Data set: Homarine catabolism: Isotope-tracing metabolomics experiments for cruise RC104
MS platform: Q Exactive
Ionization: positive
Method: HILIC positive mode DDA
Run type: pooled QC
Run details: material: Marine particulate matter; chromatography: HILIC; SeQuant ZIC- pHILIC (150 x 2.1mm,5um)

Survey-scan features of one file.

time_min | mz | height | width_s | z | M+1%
0.38 | 195.1226 | 8.6e3 | 27 | - | -
0.75 | 84.0578 | 3.1e4 | 9 | - | -
0.78 | 83.0558 | 1.7e4 | 18 | - | -
0.81 | 83.0656 | 2.1e4 | 64 | - | -
0.81 | 195.1224 | 9.2e3 | 21 | - | -
0.90 | 84.0579 | 3.2e4 | 9 | - | -
0.90 | 83.0560 | 1.8e4 | 8 | - | -
1.08 | 83.0560 | 2.3e4 | 9 | - | -
1.15 | 195.1225 | 7.8e3 | 12 | - | -
1.20 | 83.0560 | 2.1e4 | 13 | - | -
1.25 | 195.1227 | 9.9e3 | 14 | - | -
1.28 | 522.2937 | 1.8e4 | 22 | 1 | 27
1.30 | 335.0101 | 1.5e4 | 14 | - | -
1.30 | 165.0700 | 1.2e4 | 27 | - | -
1.33 | 415.2108 | 3.1e4 | 35 | 1 | 32
1.33 | 461.2720 | 1.2e4 | 25 | - | -
1.33 | 94.5471 | 1.1e4 | 24 | - | -
1.33 | 684.3426 | 1.1e4 | 19 | - | -
1.33 | 404.1944 | 9.0e3 | 9 | - | -
1.35 | 243.1825 | 4.2e4 | 31 | - | -
1.35 | 464.2514 | 2.9e4 | 21 | 1 | 26
1.35 | 364.2840 | 1.8e4 | 15 | - | -
1.38 | 479.2991 | 1.5e4 | 12 | - | -
1.38 | 456.2231 | 1.3e4 | 9 | - | -
1.40 | 406.2102 | 2.9e4 | 15 | - | -
1.40 | 406.2945 | 2.5e4 | 16 | - | -
1.40 | 83.0562 | 2.2e4 | 15 | - | -
1.40 | 354.2843 | 2.0e4 | 18 | - | -
1.40 | 434.2406 | 1.5e4 | 19 | - | -
1.40 | 404.2789 | 1.5e4 | 19 | - | -
1.40 | 331.2085 | 1.1e4 | 13 | - | -
1.40 | 396.2950 | 8.1e3 | 10 | - | -
1.43 | 269.2107 | 4.5e4 | 18 | - | -
1.43 | 334.2372 | 3.2e4 | 22 | - | -
1.43 | 338.2684 | 2.8e4 | 14 | - | -
1.43 | 442.3369 | 2.3e4 | 28 | - | -
1.43 | 341.2104 | 1.6e4 | 15 | - | -
1.43 | 243.6842 | 1.5e4 | 24 | - | -
1.43 | 473.2641 | 1.0e4 | 19 | - | -
1.43 | 290.2109 | 9.7e3 | 6 | - | -
1.45 | 265.1794 | 4.2e4 | 22 | - | -
1.45 | 310.2371 | 3.8e4 | 13 | - | -
1.45 | 314.2684 | 3.7e4 | 18 | - | -
1.45 | 301.2157 | 2.9e4 | 15 | - | -
1.45 | 586.3064 | 2.5e4 | 28 | - | -
1.45 | 422.2894 | 1.9e4 | 19 | - | -
1.45 | 312.2527 | 1.9e4 | 25 | - | -
1.45 | 251.2001 | 1.7e4 | 23 | - | -
1.45 | 335.2210 | 1.7e4 | 20 | - | -
1.45 | 367.2683 | 1.4e4 | 25 | - | -
1.45 | 296.2426 | 1.4e4 | 20 | - | -
1.45 | 316.2841 | 1.4e4 | 15 | - | -
1.45 | 321.2419 | 1.3e4 | 13 | - | -
1.45 | 307.2262 | 1.2e4 | 18 | - | -
1.45 | 255.1739 | 1.0e4 | 15 | - | -
1.45 | 640.3168 | 9.3e3 | 19 | - | -
1.45 | 223.2053 | 8.7e3 | 11 | - | -
1.45 | 297.2056 | 8.3e3 | 9 | - | -
1.45 | 355.1873 | 8.0e3 | 7 | - | -
1.48 | 308.2214 | 5.0e4 | 18 | - | -
1.48 | 394.2582 | 4.6e4 | 25 | 1 | 31
1.48 | 333.2054 | 4.3e4 | 28 | 1 | 21
1.48 | 460.2684 | 4.2e4 | 25 | - | -
1.48 | 267.1950 | 4.1e4 | 22 | - | -
1.48 | 249.1845 | 3.7e4 | 19 | - | -
1.48 | 325.2365 | 2.6e4 | 24 | - | -
1.48 | 357.2029 | 2.5e4 | 21 | - | -
1.48 | 421.2571 | 2.1e4 | 10 | - | -
1.48 | 145.1010 | 1.4e4 | 32 | - | -
1.48 | 297.1844 | 1.4e4 | 26 | - | -
1.48 | 325.2151 | 1.4e4 | 18 | - | -
1.48 | 398.1813 | 1.3e4 | 7 | - | -
1.48 | 362.2683 | 1.2e4 | 22 | - | -
1.48 | 420.2738 | 9.5e3 | 14 | - | -
1.50 | 117.0700 | 2.3e4 | 35 | - | -
1.50 | 356.2788 | 2.3e4 | 22 | - | -
1.50 | 305.1745 | 2.2e4 | 29 | - | -
1.50 | 293.2105 | 2.2e4 | 23 | - | -
1.50 | 370.2946 | 1.8e4 | 27 | - | -
1.50 | 433.2408 | 1.7e4 | 29 | - | -
1.50 | 408.2378 | 1.6e4 | 20 | - | -
1.50 | 327.2565 | 1.3e4 | 15 | - | -
1.50 | 309.2055 | 1.2e4 | 15 | - | -
1.50 | 161.1323 | 1.1e4 | 7 | - | -
1.53 | 348.2010 | 4.9e4 | 26 | - | -
1.53 | 302.2320 | 3.7e4 | 17 | - | -
1.53 | 433.2061 | 3.1e4 | 20 | - | -
1.53 | 287.1638 | 2.7e4 | 25 | - | -
1.53 | 307.1900 | 2.6e4 | 23 | - | -
1.53 | 382.2217 | 2.3e4 | 31 | - | -
1.53 | 366.1753 | 2.0e4 | 39 | - | -
1.53 | 310.2299 | 1.4e4 | 16 | - | -
1.53 | 329.1720 | 1.3e4 | 13 | - | -
1.53 | 382.2582 | 1.1e4 | 10 | - | -
1.55 | 410.2014 | 5.0e4 | 19 | - | -
1.55 | 328.2476 | 4.9e4 | 19 | - | -
1.55 | 330.2633 | 4.6e4 | 16 | - | -
1.55 | 245.1532 | 4.1e4 | 29 | 1 | 21
1.55 | 350.2319 | 3.6e4 | 19 | - | -
1.55 | 366.2269 | 3.0e4 | 29 | - | -
1.55 | 331.1899 | 2.8e4 | 34 | - | -
1.55 | 451.2166 | 2.6e4 | 19 | - | -
1.55 | 376.2475 | 1.8e4 | 23 | - | -
1.55 | 538.2851 | 1.5e4 | 25 | - | -
1.55 | 373.1979 | 1.4e4 | 22 | - | -
1.55 | 143.0854 | 1.3e4 | 18 | - | -
1.55 | 384.2737 | 1.2e4 | 9 | - | -
1.58 | 300.2163 | 4.3e4 | 23 | - | -
1.58 | 452.2483 | 3.8e4 | 25 | 1 | 26
1.58 | 271.1688 | 3.5e4 | 31 | - | -
1.58 | 351.2203 | 3.3e4 | 16 | - | -
1.58 | 478.2641 | 3.1e4 | 32 | 1 | 29
1.58 | 310.1854 | 2.5e4 | 28 | - | -
1.58 | 207.1589 | 1.7e4 | 19 | - | -
1.58 | 263.1486 | 1.4e4 | 15 | - | -
1.58 | 382.2792 | 1.3e4 | 25 | - | -
1.58 | 398.2530 | 1.2e4 | 16 | - | -
1.58 | 380.2426 | 1.0e4 | 12 | - | -
1.58 | 189.1272 | 9.5e3 | 12 | - | -
1.60 | 552.3009 | 1.9e4 | 29 | - | -
1.60 | 149.0959 | 1.8e4 | 64 | - | -
1.60 | 249.1692 | 1.7e4 | 22 | - | -
1.60 | 239.0885 | 1.6e4 | 14 | - | -
1.60 | 432.2617 | 1.6e4 | 7 | - | -
1.60 | 468.2110 | 1.5e4 | 7 | - | -
1.60 | 159.1166 | 1.4e4 | 22 | - | -
1.60 | 494.2588 | 1.3e4 | 23 | - | -
1.60 | 249.2056 | 1.3e4 | 16 | - | -
1.60 | 510.2538 | 1.0e4 | 15 | - | -
1.60 | 303.1568 | 9.4e3 | 13 | - | -
1.63 | 424.2170 | 3.5e4 | 20 | - | -
1.63 | 515.2887 | 3.2e4 | 31 | - | -
1.63 | 211.0962 | 3.0e4 | 26 | - | -
1.63 | 303.1433 | 2.9e4 | 29 | - | -
1.63 | 478.2276 | 2.6e4 | 14 | - | -
1.63 | 119.0856 | 2.6e4 | 37 | - | -
1.63 | 524.2697 | 2.3e4 | 32 | - | -
1.63 | 397.2772 | 2.3e4 | 25 | - | -
1.63 | 345.1512 | 2.0e4 | 19 | - | -
1.63 | 364.2321 | 1.9e4 | 22 | - | -
1.63 | 224.1853 | 1.9e4 | 14 | - | -
1.63 | 231.1376 | 1.8e4 | 29 | - | -
1.63 | 388.2358 | 1.8e4 | 25 | - | -
1.63 | 259.1688 | 1.8e4 | 31 | - | -
1.63 | 101.0600 | 1.8e4 | 38 | - | -
1.63 | 233.1533 | 1.7e4 | 34 | - | -
1.63 | 129.0698 | 1.5e4 | 32 | - | -
1.63 | 281.1742 | 1.4e4 | 29 | - | -
1.63 | 356.2425 | 1.4e4 | 22 | - | -
1.63 | 327.1408 | 1.2e4 | 14 | - | -
1.63 | 306.1541 | 1.1e4 | 9 | - | -
1.63 | 115.0543 | 1.1e4 | 19 | - | -
1.65 | 321.1538 | 4.5e4 | 14 | - | -
1.65 | 111.0442 | 4.3e4 | 25 | - | -
1.65 | 358.2429 | 4.2e4 | 22 | - | -
1.65 | 279.1586 | 4.0e4 | 31 | - | -
1.65 | 410.2530 | 3.1e4 | 34 | - | -
1.65 | 311.2210 | 2.9e4 | 17 | - | -
1.65 | 396.2222 | 2.7e4 | 26 | - | -
1.65 | 131.0854 | 2.5e4 | 40 | - | -
1.65 | 336.2011 | 2.4e4 | 22 | - | -
1.65 | 436.2171 | 2.1e4 | 40 | - | -
1.65 | 308.2062 | 1.8e4 | 25 | - | -
1.65 | 424.3050 | 1.7e4 | 22 | - | -
1.65 | 506.2591 | 1.7e4 | 20 | - | -
1.65 | 205.1221 | 1.7e4 | 37 | - | -
1.65 | 480.2433 | 1.6e4 | 28 | - | -
1.65 | 364.2110 | 1.6e4 | 20 | - | -
1.65 | 371.1823 | 1.6e4 | 17 | - | -
1.65 | 179.1064 | 1.6e4 | 36 | - | -
1.65 | 312.2164 | 1.6e4 | 25 | - | -
1.65 | 200.1643 | 1.5e4 | 33 | - | -
1.65 | 147.1166 | 1.4e4 | 28 | - | -
1.65 | 398.2380 | 1.3e4 | 12 | - | -
1.65 | 157.1010 | 1.2e4 | 22 | - | -
1.65 | 392.2271 | 1.2e4 | 16 | - | -
1.65 | 288.2164 | 1.1e4 | 14 | - | -
1.65 | 362.2165 | 1.1e4 | 22 | - | -
1.67 | 261.1328 | 5.2e4 | 17 | - | -
1.67 | 366.2116 | 5.1e4 | 13 | - | -
1.67 | 384.2374 | 4.3e4 | 35 | - | -
1.67 | 340.2112 | 2.6e4 | 29 | - | -
1.67 | 254.1593 | 2.5e4 | 13 | - | -
1.67 | 246.2424 | 2.1e4 | 35 | - | -
1.67 | 306.1905 | 2.0e4 | 54 | - | -
1.67 | 344.2096 | 2.0e4 | 13 | - | -
1.67 | 222.1332 | 1.9e4 | 20 | - | -
1.67 | 524.2333 | 1.9e4 | 20 | - | -
1.67 | 274.2008 | 1.8e4 | 25 | - | -
1.67 | 163.0751 | 1.8e4 | 29 | - | -
1.67 | 382.2065 | 1.7e4 | 37 | - | -
1.67 | 177.1271 | 1.5e4 | 37 | - | -
1.67 | 347.1843 | 1.5e4 | 35 | - | -
1.67 | 208.1540 | 1.4e4 | 9 | - | -
1.67 | 207.1377 | 1.4e4 | 32 | - | -
1.67 | 424.1839 | 1.4e4 | 10 | - | -
1.67 | 268.2113 | 1.4e4 | 19 | - | -
1.67 | 438.2843 | 1.4e4 | 25 | - | -
1.67 | 406.2428 | 1.2e4 | 23 | - | -
1.67 | 389.1930 | 1.1e4 | 22 | - | -
1.67 | 312.1799 | 1.0e4 | 7 | - | -
1.70 | 375.2135 | 3.3e4 | 22 | - | -
1.70 | 422.2377 | 3.2e4 | 22 | - | -
1.70 | 246.1696 | 2.6e4 | 35 | - | -
1.70 | 97.0651 | 2.5e4 | 57 | - | -
1.70 | 169.1221 | 1.8e4 | 26 | - | -
1.70 | 133.1011 | 1.8e4 | 47 | - | -
1.70 | 115.0755 | 1.8e4 | 34 | - | -
1.70 | 158.1538 | 1.8e4 | 37 | - | -
1.70 | 211.1326 | 1.7e4 | 29 | - | -
1.70 | 267.1586 | 1.6e4 | 22 | - | -
1.70 | 346.2218 | 1.6e4 | 44 | - | -
1.70 | 318.2269 | 1.5e4 | 14 | - | -
1.70 | 418.2063 | 1.5e4 | 11 | - | -
1.70 | 358.2581 | 1.5e4 | 29 | - | -
1.70 | 191.1064 | 1.4e4 | 38 | - | -
1.70 | 265.1450 | 1.4e4 | 12 | - | -
1.70 | 305.1588 | 1.3e4 | 12 | - | -
1.70 | 225.1482 | 1.3e4 | 26 | - | -
1.70 | 247.1325 | 1.2e4 | 19 | - | -
1.70 | 512.2695 | 1.2e4 | 22 | - | -
1.70 | 466.2272 | 1.0e4 | 11 | - | -
1.72 | 253.1641 | 3.8e4 | 19 | - | -
1.72 | 197.1170 | 3.4e4 | 28 | - | -
1.72 | 314.1956 | 3.3e4 | 28 | - | -
1.72 | 394.2065 | 2.9e4 | 37 | - | -
1.72 | 416.2485 | 2.6e4 | 19 | - | -
1.72 | 330.2268 | 2.2e4 | 25 | - | -
1.72 | 261.1481 | 2.0e4 | 26 | - | -
1.72 | 223.1325 | 1.8e4 | 32 | - | -
1.72 | 390.1752 | 1.7e4 | 6 | - | -
1.72 | 149.0595 | 1.7e4 | 14 | - | -
1.72 | 149.1170 | 1.6e4 | 25 | - | -
1.72 | 532.2956 | 1.5e4 | 19 | - | -
1.72 | 216.1955 | 1.5e4 | 20 | - | -
1.72 | 219.1376 | 1.5e4 | 29 | - | -
1.72 | 209.1533 | 1.4e4 | 41 | - | -
1.72 | 163.1115 | 1.4e4 | 29 | - | -
1.72 | 356.1908 | 1.4e4 | 11 | - | -
1.72 | 73.0654 | 1.3e4 | 9 | - | -
1.72 | 195.1377 | 1.2e4 | 32 | - | -
1.72 | 297.1901 | 1.2e4 | 7 | - | -
1.72 | 191.1275 | 1.0e4 | 10 | - | -
1.74 | 296.1699 | 4.9e4 | 29 | - | -
1.74 | 290.1592 | 3.0e4 | 32 | - | -
1.74 | 294.1541 | 2.5e4 | 23 | - | -
1.74 | 298.1853 | 1.8e4 | 23 | - | -
1.74 | 199.1884 | 1.7e4 | 29 | - | -
1.74 | 454.2276 | 1.7e4 | 22 | - | -
1.74 | 237.1481 | 1.5e4 | 13 | - | -
1.74 | 552.2644 | 1.3e4 | 11 | - | -
1.74 | 229.1431 | 1.3e4 | 23 | - | -
1.74 | 213.1119 | 1.3e4 | 22 | - | -
1.74 | 420.2219 | 1.1e4 | 34 | - | -
1.77 | 279.1699 | 4.8e4 | 19 | - | -
1.77 | 412.2687 | 4.0e4 | 38 | - | -
1.77 | 183.1014 | 3.6e4 | 35 | - | -
1.77 | 196.1694 | 2.9e4 | 29 | - | -
1.77 | 290.1956 | 2.1e4 | 38 | - | -
1.77 | 482.2590 | 2.0e4 | 22 | - | -
1.77 | 239.1274 | 1.7e4 | 48 | - | -
1.77 | 209.1169 | 1.6e4 | 31 | - | -
1.77 | 227.1639 | 1.6e4 | 22 | - | -
1.77 | 123.1168 | 1.6e4 | 34 | - | -
1.77 | 175.1115 | 1.5e4 | 38 | - | -
1.77 | 227.1274 | 1.5e4 | 29 | - | -
1.77 | 596.2907 | 1.4e4 | 20 | - | -
1.77 | 398.2168 | 1.2e4 | 32 | - | -
1.77 | 242.1747 | 1.1e4 | 16 | - | -
1.79 | 372.2222 | 3.7e4 | 19 | - | -
1.79 | 399.2927 | 2.3e4 | 26 | - | -
1.79 | 349.1999 | 2.1e4 | 40 | - | -
1.79 | 276.1803 | 2.0e4 | 28 | - | -
1.79 | 426.2479 | 1.8e4 | 41 | - | -
1.79 | 328.2324 | 1.3e4 | 13 | - | -
1.79 | 300.1799 | 1.3e4 | 36 | - | -
1.79 | 252.1437 | 1.1e4 | 13 | - | -
1.79 | 94.5471 | 1.1e4 | 15 | - | -
1.79 | 309.2054 | 1.1e4 | 10 | - | -
1.82 | 432.2799 | 2.4e4 | 33 | - | -
1.82 | 280.1750 | 2.2e4 | 35 | - | -
1.82 | 193.1221 | 1.6e4 | 54 | - | -
1.84 | 109.1014 | 5.3e4 | 33 | - | -
1.84 | 165.1120 | 3.5e4 | 12 | - | -
1.84 | 312.2011 | 3.0e4 | 18 | - | -
1.84 | 182.1385 | 3.0e4 | 13 | - | -
1.84 | 171.1377 | 2.1e4 | 26 | - | -
1.84 | 378.2115 | 1.9e4 | 31 | - | -
1.84 | 291.1432 | 1.8e4 | 25 | - | -
1.84 | 248.1489 | 1.5e4 | 9 | - | -
1.84 | 238.2010 | 1.3e4 | 9 | - | -
1.84 | 440.2119 | 1.3e4 | 10 | - | -
1.84 | 328.2112 | 1.3e4 | 48 | - | -
1.84 | 151.1116 | 1.2e4 | 26 | - | -
1.84 | 223.1537 | 1.0e4 | 16 | - | -
1.87 | 329.2429 | 5.0e4 | 16 | - | -
1.87 | 376.1959 | 4.3e4 | 18 | - | -
1.87 | 354.2117 | 2.6e4 | 31 | - | -
1.87 | 304.1749 | 2.2e4 | 39 | - | -
1.87 | 356.2061 | 1.9e4 | 40 | - | -
1.87 | 215.9781 | 1.8e4 | 28 | - | -
1.87 | 441.3430 | 1.7e4 | 19 | - | -
1.87 | 137.0959 | 1.7e4 | 40 | - | -
1.87 | 316.2224 | 1.3e4 | 13 | - | -
1.87 | 320.2062 | 1.2e4 | 26 | - | -
1.87 | 346.1854 | 1.2e4 | 36 | - | -
1.87 | 125.0597 | 1.1e4 | 21 | - | -
1.87 | 191.0305 | 1.1e4 | 7 | - | -
1.87 | 374.2181 | 1.1e4 | 19 | - | -
1.89 | 348.1646 | 3.6e4 | 18 | - | -
1.89 | 428.2636 | 2.1e4 | 52 | - | -
1.89 | 231.0059 | 1.5e4 | 22 | - | -
1.89 | 404.2018 | 1.4e4 | 16 | - | -
1.89 | 295.1571 | 1.4e4 | 12 | - | -
1.89 | 250.1645 | 1.3e4 | 19 | - | -
1.89 | 121.0649 | 1.2e4 | 28 | - | -
1.89 | 476.3061 | 1.2e4 | 15 | - | -
1.91 | 265.1542 | 2.9e4 | 25 | - | -
1.91 | 263.1420 | 2.4e4 | 20 | - | -
1.91 | 260.1852 | 2.1e4 | 25 | - | -
1.91 | 442.2277 | 1.8e4 | 25 | - | -
1.91 | 284.1850 | 1.5e4 | 38 | - | -
1.91 | 143.0701 | 1.2e4 | 9 | - | -
1.91 | 416.2271 | 1.0e4 | 12 | - | -
1.94 | 372.2738 | 4.6e4 | 19 | 1 | 23
1.94 | 233.1016 | 2.7e4 | 15 | - | -
1.94 | 327.2008 | 2.6e4 | 18 | - | -
1.94 | 334.1853 | 2.5e4 | 47 | - | -
1.94 | 268.1750 | 1.3e4 | 19 | - | -
1.94 | 205.1068 | 1.2e4 | 19 | - | -
1.94 | 211.1439 | 1.2e4 | 15 | - | -
1.94 | 173.1170 | 1.1e4 | 12 | - | -
1.94 | 194.1538 | 1.1e4 | 12 | - | -
1.96 | 223.1173 | 2.9e4 | 12 | - | -
1.96 | 217.1907 | 1.9e4 | 36 | - | -
1.96 | 221.1695 | 1.4e4 | 28 | - | -
1.96 | 312.1799 | 1.2e4 | 10 | - | -
1.96 | 124.1121 | 1.0e4 | 20 | - | -
1.99 | 187.1439 | 3.2e4 | 36 | - | -
1.99 | 107.0857 | 2.4e4 | 61 | - | -
1.99 | 143.1065 | 2.1e4 | 26 | - | -
1.99 | 181.1220 | 1.9e4 | 40 | - | -
1.99 | 268.1386 | 1.8e4 | 20 | - | -
1.99 | 109.0650 | 1.8e4 | 64 | - | -
1.99 | 350.1804 | 1.3e4 | 38 | - | -
1.99 | 362.1802 | 1.2e4 | 26 | - | -
1.99 | 272.1487 | 1.1e4 | 12 | - | -
1.99 | 384.4022 | 1.0e4 | 25 | - | -
1.99 | 342.1905 | 9.0e3 | 19 | - | -
2.01 | 219.0566 | 3.4e4 | 16 | - | -
2.01 | 185.1170 | 3.1e4 | 25 | - | -
2.01 | 275.2324 | 2.9e4 | 15 | - | -
2.01 | 284.2061 | 2.8e4 | 16 | - | -
2.01 | 248.1852 | 2.6e4 | 26 | - | -
2.01 | 174.1486 | 1.9e4 | 25 | - | -
2.01 | 85.0652 | 1.1e4 | 6 | - | -
2.04 | 184.1694 | 2.9e4 | 32 | - | -
2.04 | 116.1071 | 1.8e4 | 36 | - | -
2.04 | 251.1305 | 1.5e4 | 15 | - | -
2.04 | 139.1115 | 1.4e4 | 30 | - | -
2.04 | 192.1746 | 1.1e4 | 32 | - | -
2.04 | 283.7168 | 1.0e4 | 17 | - | -
2.04 | 243.1224 | 1.0e4 | 22 | - | -
2.06 | 422.2013 | 3.5e4 | 20 | - | -
2.06 | 158.1174 | 2.9e4 | 39 | - | -
2.06 | 442.2580 | 1.5e4 | 19 | - | -
2.06 | 221.1169 | 1.2e4 | 16 | - | -
2.06 | 214.1798 | 1.2e4 | 19 | - | -
2.09 | 394.1701 | 4.5e4 | 17 | - | -
2.09 | 226.1281 | 2.7e4 | 14 | - | -
2.09 | 186.1486 | 1.3e4 | 29 | - | -
2.09 | 73.0847 | 1.2e4 | 16 | - | -
2.09 | 124.0950 | 9.4e3 | 11 | - | -
2.11 | 470.3695 | 4.0e4 | 23 | - | -
2.11 | 246.2060 | 3.5e4 | 23 | - | -
2.11 | 191.0912 | 2.8e4 | 14 | - | -
2.11 | 353.1995 | 1.5e4 | 10 | - | -
2.11 | 288.1800 | 1.4e4 | 43 | - | -
2.11 | 373.2439 | 1.1e4 | 16 | - | -
2.13 | 152.1279 | 4.7e4 | 20 | - | -
2.13 | 302.2068 | 2.9e4 | 26 | - | -
2.13 | 583.4535 | 2.5e4 | 19 | - | -
2.13 | 272.1851 | 2.2e4 | 48 | - | -
2.13 | 348.2738 | 1.7e4 | 14 | - | -
2.13 | 128.1069 | 1.6e4 | 42 | - | -
2.13 | 520.3543 | 1.5e4 | 30 | - | -
2.13 | 220.1540 | 1.4e4 | 22 | - | -
2.13 | 470.3217 | 1.4e4 | 14 | - | -
2.13 | 386.2014 | 1.4e4 | 17 | - | -
2.13 | 109.0762 | 1.3e4 | 32 | - | -
2.13 | 229.1907 | 9.4e3 | 16 | - | -
2.16 | 289.1276 | 4.6e4 | 14 | - | -
2.16 | 135.1014 | 3.7e4 | 35 | - | -
2.16 | 386.2530 | 3.4e4 | 36 | - | -
2.16 | 414.2843 | 3.2e4 | 22 | - | -
2.16 | 318.2269 | 3.1e4 | 16 | - | -
2.16 | 160.1330 | 2.8e4 | 17 | - | -
2.16 | 107.0705 | 2.8e4 | 30 | - | -
2.16 | 320.2425 | 2.8e4 | 16 | - | -
2.16 | 346.2582 | 2.4e4 | 13 | - | -
